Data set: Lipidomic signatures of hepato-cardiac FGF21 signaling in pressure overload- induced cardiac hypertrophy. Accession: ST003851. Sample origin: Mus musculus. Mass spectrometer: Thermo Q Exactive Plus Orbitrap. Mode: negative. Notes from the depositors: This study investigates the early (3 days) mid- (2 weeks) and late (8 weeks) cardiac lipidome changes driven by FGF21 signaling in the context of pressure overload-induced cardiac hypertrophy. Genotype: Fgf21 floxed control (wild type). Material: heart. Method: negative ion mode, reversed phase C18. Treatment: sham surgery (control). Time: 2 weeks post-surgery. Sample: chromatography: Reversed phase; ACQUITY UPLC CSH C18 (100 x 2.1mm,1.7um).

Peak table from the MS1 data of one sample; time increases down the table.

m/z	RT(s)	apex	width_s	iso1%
433.0121	634	9.5e4	128	-
193.0861	634	6.7e4	33	-
890.4713	634	1.8e5	10	-
477.0184	634	8.0e4	88	-
810.5284	635	9.5e4	11	-
245.0042	635	9.4e4	19	-
913.4449	635	7.5e4	8	-
489.0184	635	6.6e4	12	-
581.5270	636	3.3e5	59	-
1487.0884	636	1.2e5	8	50
840.4710	637	1.0e5	7	-
543.0469	638	8.5e4	24	-
625.0136	638	6.6e4	7	-
1486.0855	639	9.5e4	10	-
481.3329	639	6.5e4	31	-
838.5971	639	2.9e5	15	65
582.5305	640	1.6e5	57	-
802.5617	640	1.0e5	14	-
893.4442	640	9.0e4	11	-
212.9970	640	8.0e4	4	-
852.4749	640	6.4e4	11	-
914.4371	641	7.4e4	6	-
395.0154	641	7.0e4	28	-
565.0328	641	6.7e4	4	-
187.9408	641	6.6e4	12	-
878.4789	641	1.1e5	11	-
267.0099	641	7.3e4	15	-
517.0312	641	7.2e4	41	-
431.0162	641	6.8e4	40	-
541.0139	641	6.6e4	14	-
543.0105	641	6.4e4	13	-
918.4365	642	1.2e5	10	-
873.6705	642	6.8e4	12	-
493.0130	642	6.5e4	24	-
766.5892	642	1.4e5	13	-
613.5167	642	1.4e5	10	-
843.5355	642	1.2e5	17	-
917.4356	642	9.8e4	6	-
724.5303	642	7.6e4	13	-
399.0103	642	7.2e4	21	-
671.0347	642	7.0e4	4	-
920.4358	643	1.3e5	10	58
775.2518	643	8.1e4	11	-
413.0260	643	7.7e4	25	-
609.0195	643	6.9e4	14	-
919.4382	644	8.8e4	11	-
411.0102	644	6.8e4	41	-
712.5106	644	6.6e4	9	-
614.5200	645	7.2e4	8	-
780.5546	646	3.7e5	11	45
157.8997	646	8.2e4	17	-
317.0069	646	7.8e4	11	-
587.0357	646	6.7e4	15	-
495.0289	646	7.8e4	21	-
842.5330	647	2.4e5	15	-
900.4871	647	1.6e5	8	58
888.5882	647	9.2e4	11	69
212.9969	647	6.7e4	5	-
922.4763	648	3.3e5	18	-
904.4810	648	9.1e4	10	-
633.5583	648	6.9e4	30	-
584.5266	649	1.2e5	8	53
1071.4055	649	7.8e4	10	-
473.2830	650	1.1e5	24	-
1037.4524	650	6.5e4	6	74
949.4905	650	7.4e4	8	57
913.4453	651	1.7e5	8	44
1072.4041	651	9.5e4	13	66
230.9876	652	7.5e4	6	-
628.5529	652	1.7e5	11	56
953.4850	652	1.7e5	8	47
252.9906	652	6.5e4	77	-
1245.7075	653	2.0e5	9	85
1131.7305	653	1.0e5	10	90
212.9973	653	8.1e4	8	-
230.9881	655	7.9e4	6	-
626.5375	656	8.4e4	10	-
740.5153	658	1.5e5	10	54
792.6045	658	1.6e5	22	-
301.9560	658	1.4e5	45	-
879.5969	658	1.1e5	36	-
212.9974	658	9.4e4	40	-
245.0042	659	8.0e4	16	-
314.8611	660	9.3e4	40	-
332.8274	661	1.8e5	38	-
230.9883	662	9.0e4	8	-
334.8245	662	7.2e4	38	-
245.0042	662	6.8e4	3	-
358.8485	662	9.8e4	17	-
340.8602	662	7.3e4	38	-
216.8456	663	8.1e4	35	-
906.6251	664	1.1e5	23	60
883.6285	664	8.6e4	26	-
359.8463	664	1.4e5	29	-
212.9102	665	3.4e5	48	-
227.9067	665	6.6e4	26	-
287.9040	666	1.9e5	29	-
277.8750	666	8.0e4	27	-
322.7984	666	7.2e4	25	-
283.7819	666	6.9e4	18	-
243.9136	666	6.8e4	42	-
401.8815	667	2.2e5	21	-
894.6252	667	1.0e5	17	67
359.0143	667	6.8e4	30	-
780.5560	668	2.0e5	16	-
804.5778	668	1.3e5	21	-
199.8503	668	3.9e5	28	-
215.8454	668	3.8e5	42	-
202.8564	668	2.3e5	42	-
230.9882	668	7.6e4	8	-
335.0142	668	6.6e4	84	-
219.8323	669	1.2e5	30	-
229.8613	669	1.2e5	26	-
349.8174	670	1.0e5	22	-
456.8334	670	7.7e4	35	-
183.9163	671	7.0e4	21	-
814.5983	673	1.8e5	18	54
260.8992	673	8.6e4	39	-
340.9410	674	7.6e4	35	-
762.5463	674	7.2e4	13	-
284.9972	674	6.9e4	166	-
925.4916	675	2.0e5	12	-
622.5426	675	2.0e5	9	40
876.4872	675	9.8e4	13	52
842.6202	675	9.0e4	19	-
402.8817	675	8.4e4	17	-
924.4945	675	8.4e4	10	-
803.5809	675	6.6e4	17	-
818.5723	676	2.1e5	12	57
245.0043	676	6.9e4	11	-
230.9881	676	8.1e4	5	-
802.5784	677	1.3e5	13	-
926.4937	677	1.2e5	12	-
736.5206	677	7.7e4	10	-
331.0031	678	6.5e4	172	-
243.9530	680	1.2e5	41	-
259.9011	681	3.5e5	41	-
892.4820	681	2.0e5	13	59
256.9065	681	1.5e5	41	-
262.9953	681	8.8e4	51	-
940.4873	682	1.4e5	11	-
161.9124	682	9.5e4	43	-
1090.4156	682	7.2e4	12	-
860.5437	683	7.9e4	12	53
931.4564	683	7.1e4	13	-
849.4586	683	3.2e5	11	36
800.4551	684	1.7e5	12	49
848.4606	684	1.1e5	11	-
779.5814	685	7.8e4	13	-
220.8868	686	2.0e5	4	-
917.4858	686	1.5e5	13	-
703.5389	686	1.2e5	16	-
862.6101	686	1.2e5	10	67
730.5405	687	1.8e5	15	46
932.6157	688	8.7e4	10	-
481.0131	688	7.5e4	74	-
230.9876	688	8.3e4	11	-
778.5772	689	1.3e5	9	-
866.6293	689	1.3e5	15	-
736.5722	689	7.7e4	7	-
918.4886	689	7.1e4	13	-
868.4815	689	8.3e4	12	-
245.0042	689	8.2e4	12	-
860.5822	689	6.5e4	24	-
1013.4522	691	6.6e4	11	-
1047.4064	693	9.3e4	12	101
573.0376	693	6.5e4	118	-
818.5332	693	1.6e5	12	50
890.4489	693	9.0e4	12	67
230.9881	694	7.7e4	10	-
756.5562	695	6.5e4	25	-
889.4456	696	1.4e5	14	-
848.4762	696	7.6e4	12	-
853.4775	696	7.2e4	13	-
1478.0959	696	6.4e4	10	89
898.4764	697	2.6e5	13	-
423.0083	697	8.5e4	38	-
820.6196	699	7.6e4	15	-
507.0284	699	7.3e4	139	-
871.6172	700	1.0e5	14	-
212.9972	700	9.7e4	4	-
744.6026	700	8.9e4	14	-
908.6309	700	1.0e5	13	-
743.6118	701	1.6e5	12	-
878.4922	701	1.1e5	8	-
793.6006	701	8.3e4	14	60
826.4706	702	3.7e5	10	52
743.5980	702	1.8e5	11	-
918.6103	702	1.3e5	12	-
661.0320	702	7.8e4	151	-
230.9879	702	7.4e4	12	-
830.6488	703	2.5e5	15	37
889.4915	703	6.4e4	12	-
875.4744	704	3.5e5	10	-
952.5593	704	2.7e5	16	56
951.5603	704	1.6e5	14	-
788.5616	704	1.6e5	17	61
744.6138	704	9.9e4	13	-
775.5142	704	6.7e4	11	-
874.4752	704	6.7e4	13	-
917.6073	704	2.2e5	12	-
187.9772	704	1.3e5	21	-
915.4619	704	6.7e4	10	-
1486.1782	704	6.4e4	10	-
924.4926	705	1.1e5	13	-
729.5546	705	9.8e4	15	-
413.0260	707	7.2e4	19	-
212.9973	708	1.0e5	8	-
962.6798	709	7.6e4	11	52
201.8582	710	2.9e5	19	-
202.8564	710	8.4e4	18	-
679.0594	710	6.9e4	93	-
245.0041	710	6.8e4	4	-
802.5780	712	9.0e4	15	-
303.0076	712	8.7e4	148	-
955.5228	713	1.9e5	12	-
954.5242	713	1.1e5	13	-
230.9882	713	9.5e4	6	-
215.8454	714	1.7e5	16	-
162.9976	714	9.0e4	34	-
804.5794	714	7.0e4	19	-
702.5461	714	2.1e5	20	47
809.6023	714	2.0e5	14	27
198.8636	714	1.4e5	19	-
259.9011	715	9.6e4	17	-
491.0341	715	6.9e4	105	-
874.5803	715	6.4e4	14	-
332.8274	716	1.5e5	16	-
956.5241	716	9.9e4	13	54
359.8462	716	9.6e4	15	-
920.5710	716	9.3e4	12	-
200.1185	717	1.2e5	159	-
199.8503	717	9.4e4	14	-
245.0042	717	7.6e4	6	-
313.8633	717	7.0e4	16	-
287.9040	717	9.9e4	16	-
314.8610	717	9.0e4	25	-
931.6032	718	1.4e5	13	40
371.0152	718	9.2e4	119	-
770.6164	719	7.8e4	10	-
794.5727	719	6.5e4	13	60
245.0039	720	7.3e4	4	-
930.6000	721	3.4e5	9	-
320.9983	721	8.6e4	87	-
230.9883	722	7.9e4	12	-
341.8581	722	3.0e5	65	-
343.8535	723	1.3e5	23	-
183.0065	725	7.1e4	120	-
281.0058	725	6.7e4	138	-
1003.5920	726	6.7e4	10	-
875.4744	728	3.9e5	11	41
826.4711	728	2.1e5	9	47
1004.5914	728	9.6e4	11	71
969.6386	728	7.8e4	11	69
874.4769	729	8.2e4	15	-
230.9881	729	7.1e4	7	-
245.0043	729	9.4e4	15	-
212.9973	729	9.1e4	3	-
335.0141	729	8.1e4	16	-
795.6301	729	7.7e4	13	-
220.8868	732	2.4e5	3	-
222.8839	732	1.6e5	4	-
756.5564	732	1.4e5	14	-
947.5890	732	1.2e5	19	-
265.0108	732	9.3e4	108	-
395.0154	732	7.4e4	54	-
223.0195	733	7.4e4	145	-
307.0026	733	7.1e4	169	-
772.5883	734	1.7e5	16	-
531.0270	734	7.6e4	51	-
757.5588	734	7.4e4	13	-
215.0131	734	8.1e4	81	-
981.5385	735	3.9e5	26	-
355.0204	735	1.7e5	149	-
901.5989	735	8.0e4	17	-
593.0438	736	8.1e4	18	-
946.5860	736	1.9e5	26	-
173.9251	736	1.8e5	10	-
780.5835	736	1.5e5	11	-
305.0233	736	1.0e5	89	-
773.5907	736	1.0e5	18	-
764.5609	736	9.8e4	12	-
403.0216	736	7.7e4	136	-
381.0195	736	7.0e4	17	-
849.5989	736	7.0e4	30	-
980.5398	737	2.4e5	26	-
340.8602	737	1.6e5	40	-
597.0556	737	8.4e4	33	-
327.0080	737	7.2e4	69	-
982.5401	738	2.4e5	28	45
219.0045	738	7.2e4	131	-
345.0186	738	6.4e4	25	-
822.5809	738	1.2e5	20	55
401.0061	738	9.3e4	154	-
589.0318	738	7.3e4	7	-
273.0170	739	1.3e5	191	-
230.9882	739	8.1e4	11	-
180.9908	739	7.8e4	158	-
789.5648	739	3.0e5	13	-
356.9996	739	1.0e5	137	-
451.0393	739	9.3e4	128	-
205.0086	739	8.0e4	150	-
445.0123	740	7.1e4	129	-
389.0061	741	8.9e4	124	-
245.0042	741	8.0e4	6	-
643.0410	741	8.0e4	222	-
900.5962	742	1.6e5	25	-
353.0247	742	9.6e4	58	-
348.9936	742	6.5e4	33	-
678.5299	743	3.4e5	10	43
176.9971	743	9.6e4	92	-
315.0079	743	8.7e4	161	-
453.0184	743	6.9e4	151	-
513.0361	743	6.5e4	78	-
628.5361	744	1.9e5	11	-
373.0111	744	1.3e5	110	-
234.9997	744	9.3e4	192	-
790.5670	744	8.1e4	12	-
726.5260	745	2.0e5	9	-
200.9973	745	1.5e5	60	-
209.0037	745	1.1e5	81	-
600.5138	745	1.1e5	12	-
894.4975	745	9.3e4	10	-
943.5011	746	1.6e5	11	66
212.9973	746	1.0e5	16	-
214.9931	746	9.4e4	150	-
722.5259	746	7.2e4	10	-
797.5813	747	9.7e4	11	-
180.9884	748	1.1e5	158	-
212.9973	748	9.3e4	4	-
621.0380	748	6.8e4	15	-
657.0568	748	6.7e4	74	-
768.5564	748	2.0e5	13	51
241.0103	748	1.6e5	147	-
547.0219	748	8.4e4	129	-
245.0044	748	7.8e4	8	-
545.0430	748	6.6e4	58	-
230.9883	751	6.9e4	6	-
257.0053	752	8.6e4	149	-
868.6539	753	8.4e4	10	-
356.9083	753	7.5e4	42	-
178.9768	754	7.0e4	90	-
187.1061	755	8.5e4	193	-
473.0053	756	7.4e4	33	-
212.9974	756	1.1e5	7	-
243.9136	756	8.6e4	28	-
230.9875	756	8.4e4	5	-
882.6249	757	2.3e5	19	52
332.8275	757	2.2e5	32	-
314.8612	757	1.1e5	29	-
216.8456	757	8.6e4	28	-
331.8296	757	8.0e4	31	-
429.0372	757	7.7e4	143	-
200.8506	757	6.4e4	7	-
215.8454	758	3.8e5	27	-
301.9561	758	2.0e5	20	25
216.9924	758	7.5e4	234	-
272.9971	759	7.5e4	31	-
691.4260	760	1.8e5	8	40
358.8485	760	9.5e4	32	-
199.8639	760	7.6e4	11	-
242.9058	760	6.9e4	22	-
334.8245	760	8.3e4	22	-
202.8565	761	2.7e5	27	-
359.8464	761	1.5e5	30	-
287.0127	761	7.3e4	143	-
164.9957	761	6.9e4	146	-
213.9105	761	6.5e4	29	-
260.8992	762	9.6e4	27	-
298.8658	762	8.2e4	40	-
230.9879	762	7.6e4	10	-
349.8174	762	9.6e4	27	-
322.7984	762	8.7e4	26	-
267.0065	762	8.6e4	190	-
238.9946	762	7.6e4	162	-
385.0116	762	7.1e4	48	-
256.9065	763	1.6e5	27	-
337.0300	763	1.1e5	149	-
245.0044	763	7.8e4	14	-
730.5680	763	1.3e5	12	-
252.9906	764	6.6e4	94	-
277.8750	765	6.7e4	22	-
908.6410	766	1.1e5	20	56
802.5777	767	2.4e5	15	-
212.9974	767	8.4e4	4	-
456.8334	767	6.7e4	29	-
200.8507	767	1.0e5	12	-
402.8818	767	7.6e4	22	-
255.0262	767	6.7e4	149	-
764.5613	768	6.4e4	17	-
287.9041	768	1.9e5	26	19
803.5815	768	1.7e5	14	-
230.9882	768	8.8e4	13	-
219.8324	769	1.2e5	27	-
283.7819	769	8.1e4	20	-
563.0336	769	6.5e4	106	-
229.8613	770	1.2e5	27	-
212.9974	770	9.5e4	4	-
401.8815	771	2.2e5	22	-
183.8552	771	6.7e4	10	-
